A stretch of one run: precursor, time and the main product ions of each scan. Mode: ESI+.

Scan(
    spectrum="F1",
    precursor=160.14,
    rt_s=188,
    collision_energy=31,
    ions=[(114.10,1000)]
)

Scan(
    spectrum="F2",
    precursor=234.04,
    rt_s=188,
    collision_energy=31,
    ions=[(217.10,1000)]
)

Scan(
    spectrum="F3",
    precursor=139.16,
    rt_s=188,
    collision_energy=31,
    ions=[(57.20,12),(79.20,14),(81.21,22),(83.16,120),(93.13,40),(95.16,59),(97.36,13),(107.10,169),(110.40,53),(111.19,649),(112.18,60),(119.96,30),(121.20,1000),(121.99,27),(123.12,24),(125.13,27),(139.10,827)]
)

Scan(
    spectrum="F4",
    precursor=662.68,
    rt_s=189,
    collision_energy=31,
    ions=[(217.13,25),(519.41,27),(569.31,10),(590.44,107),(599.36,21),(623.43,1000),(625.29,16),(650.48,260)]
)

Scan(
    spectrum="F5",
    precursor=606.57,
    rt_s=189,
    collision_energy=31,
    ions=[(423.27,91),(478.20,113),(532.33,86),(534.82,174),(559.23,149),(560.36,67),(562.74,145),(564.06,1000),(567.23,62),(568.66,92),(577.17,197),(578.22,64),(582.96,94),(587.29,57),(590.45,56),(591.55,179),(594.82,333),(595.90,307)]
)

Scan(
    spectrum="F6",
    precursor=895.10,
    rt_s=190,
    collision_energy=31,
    ions=[(521.09,75),(596.07,54),(744.91,65),(745.54,76),(763.37,69),(789.25,79),(807.52,92),(812.80,72),(813.47,139),(829.00,104),(829.72,98),(838.24,1000),(839.21,255),(860.69,56),(877.42,109),(878.29,70),(879.04,71),(881.82,81)]
)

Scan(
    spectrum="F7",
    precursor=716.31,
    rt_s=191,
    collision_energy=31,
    ions=[(520.97,431),(556.25,158),(559.28,309),(561.95,202),(570.50,910),(597.05,300),(602.00,253),(606.02,515),(610.20,397),(634.80,240),(650.97,306),(663.27,160),(664.00,317),(670.08,1000),(675.63,138),(696.46,137),(702.29,285),(704.27,145)]
)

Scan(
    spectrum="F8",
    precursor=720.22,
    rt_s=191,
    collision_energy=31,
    ions=[(460.19,112),(478.14,280),(513.64,613),(514.40,106),(550.92,112),(559.11,337),(560.17,148),(577.23,308),(605.14,106),(624.19,215),(624.81,106),(630.22,114),(648.26,132),(662.38,465),(665.61,216),(670.02,1000),(699.44,107),(705.48,492)]
)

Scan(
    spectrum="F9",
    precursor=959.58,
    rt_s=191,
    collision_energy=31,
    ions=[(460.12,76),(478.22,90),(559.22,131),(656.68,102),(708.38,74),(769.67,1000),(770.57,140),(825.10,395),(833.74,94),(886.98,157),(892.78,788),(893.46,258),(907.74,104),(933.62,169),(935.80,458),(936.67,144),(941.72,144),(947.61,170)]
)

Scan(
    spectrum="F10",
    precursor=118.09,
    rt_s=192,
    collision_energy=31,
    ions=[(72.11,1000)]
)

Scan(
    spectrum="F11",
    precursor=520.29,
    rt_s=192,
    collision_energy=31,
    ions=[(485.09,10),(503.19,1000)]
)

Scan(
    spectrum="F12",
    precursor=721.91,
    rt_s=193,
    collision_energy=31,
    ions=[(512.02,182),(520.95,524),(556.42,251),(561.58,200),(568.55,245),(570.48,866),(597.09,189),(605.27,170),(606.10,535),(611.24,180),(617.12,364),(642.10,266),(660.38,373),(663.65,370),(679.48,1000),(705.52,152),(711.18,317),(711.94,188)]
)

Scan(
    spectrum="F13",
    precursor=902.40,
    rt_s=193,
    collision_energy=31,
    ions=[(520.99,76),(568.67,60),(605.56,80),(727.87,62),(754.60,62),(763.30,83),(798.85,70),(822.26,63),(842.99,101),(852.28,1000),(853.19,298),(855.50,69),(863.17,63),(867.60,79),(873.16,62),(877.33,69),(878.30,104),(889.01,59)]
)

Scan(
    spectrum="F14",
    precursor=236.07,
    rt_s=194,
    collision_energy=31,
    ions=[(159.06,1000),(218.57,115)]
)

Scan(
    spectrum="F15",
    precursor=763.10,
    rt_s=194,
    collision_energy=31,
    ions=[(570.34,33),(573.43,21),(599.41,26),(605.57,18),(636.74,20),(657.85,17),(681.51,24),(685.14,19),(686.42,51),(691.03,395),(714.55,95),(718.01,42),(724.04,1000),(727.76,37),(739.79,44),(747.85,18),(750.57,18),(751.74,20)]
)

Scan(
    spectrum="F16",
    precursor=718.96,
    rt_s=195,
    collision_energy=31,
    ions=[(512.08,161),(520.84,406),(521.47,164),(556.68,208),(561.56,292),(564.02,228),(570.46,685),(597.04,213),(600.83,185),(605.99,304),(613.70,344),(638.40,214),(655.62,298),(663.45,294),(674.75,1000),(706.36,168),(707.11,327),(707.97,207)]
)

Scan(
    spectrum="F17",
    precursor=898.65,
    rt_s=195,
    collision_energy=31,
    ions=[(563.94,71),(663.54,64),(763.30,73),(788.19,81),(794.15,107),(811.96,68),(813.24,65),(814.08,64),(817.83,126),(836.22,110),(845.23,1000),(846.22,272),(850.72,76),(859.69,94),(864.35,78),(877.50,105),(878.68,184),(885.38,90)]
)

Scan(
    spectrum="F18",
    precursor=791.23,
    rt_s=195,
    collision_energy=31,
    ions=[(559.02,624),(559.65,1000),(596.17,584),(607.15,469),(608.28,430),(625.28,354),(706.25,621),(707.47,709),(708.32,801),(724.33,563),(725.31,586),(728.94,561),(745.48,508),(751.08,753),(752.13,342),(760.38,382),(777.39,665),(778.09,636)]
)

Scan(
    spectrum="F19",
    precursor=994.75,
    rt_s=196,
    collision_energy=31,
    ions=[(314.17,11),(385.15,49),(763.44,11),(822.44,69),(823.37,12),(846.13,13),(860.81,70),(865.96,31),(866.62,1000),(883.89,53),(889.81,25),(890.42,58),(917.28,19),(922.19,41),(926.78,14),(927.89,405),(944.60,20),(950.67,94)]
)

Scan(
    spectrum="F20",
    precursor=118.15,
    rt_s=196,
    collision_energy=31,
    ions=[(72.07,1000)]
)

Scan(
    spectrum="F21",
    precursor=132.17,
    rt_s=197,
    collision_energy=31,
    ions=[(86.13,1000)]
)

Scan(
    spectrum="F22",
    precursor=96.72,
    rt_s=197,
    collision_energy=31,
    ions=[(55.05,327),(55.71,49),(57.21,50),(58.27,82),(67.00,65),(68.08,88),(69.10,497),(79.08,1000)]
)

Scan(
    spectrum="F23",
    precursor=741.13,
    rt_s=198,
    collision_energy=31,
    ions=[(435.25,202),(515.29,342),(548.29,226),(619.12,261),(624.03,434),(632.71,474),(633.49,223),(660.31,198),(668.57,915),(673.60,1000),(674.37,148),(677.31,569),(678.37,213),(682.36,817),(683.08,586),(687.33,211),(723.09,163),(731.89,185)]
)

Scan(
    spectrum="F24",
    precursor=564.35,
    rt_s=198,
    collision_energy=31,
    ions=[(177.11,12),(265.11,14),(309.14,17),(353.28,13),(459.27,12),(503.27,15),(529.13,12),(547.17,1000)]
)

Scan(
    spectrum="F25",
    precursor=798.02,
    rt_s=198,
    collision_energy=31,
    ions=[(568.73,1000),(605.23,283),(605.95,531),(607.23,489),(608.32,339),(625.18,237),(679.34,435),(706.23,349),(707.27,404),(717.29,609),(724.38,341),(735.92,456),(754.40,283),(760.26,447),(760.97,275),(761.93,306),(777.30,258),(784.49,263)]
)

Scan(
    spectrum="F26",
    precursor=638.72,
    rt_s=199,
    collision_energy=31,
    ions=[(362.83,96),(495.74,115),(538.43,221),(566.23,179),(568.68,1000),(570.74,112),(595.11,386),(599.22,257),(605.58,523),(606.40,102),(607.25,192),(608.31,267),(611.35,976),(612.87,692),(617.21,567),(625.28,252),(626.35,114),(628.00,198)]
)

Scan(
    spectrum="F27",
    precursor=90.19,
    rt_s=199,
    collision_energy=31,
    ions=[(57.27,15),(58.19,43),(59.21,29),(60.42,39),(61.28,198),(62.05,556),(72.09,1000),(73.13,40),(90.15,16)]
)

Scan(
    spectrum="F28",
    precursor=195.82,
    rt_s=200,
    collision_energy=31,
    ions=[(89.03,15),(133.11,14),(149.13,15),(150.12,12),(151.09,14),(154.13,11),(163.88,1000),(167.18,18),(177.08,67),(178.04,60),(179.12,18),(181.66,16)]
)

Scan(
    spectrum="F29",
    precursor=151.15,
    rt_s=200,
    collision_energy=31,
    ions=[(107.12,20),(123.09,1000),(124.11,249)]
)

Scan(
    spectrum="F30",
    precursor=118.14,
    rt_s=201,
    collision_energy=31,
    ions=[(72.08,1000)]
)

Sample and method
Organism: Rattus norvegicus
Mass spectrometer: Thermo Q Exactive Orbitrap
Method: positive mode, reversed phase C18-PFP
Material: brain tissue
This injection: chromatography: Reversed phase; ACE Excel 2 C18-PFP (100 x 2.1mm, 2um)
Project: Cocaine administration and withdrawal
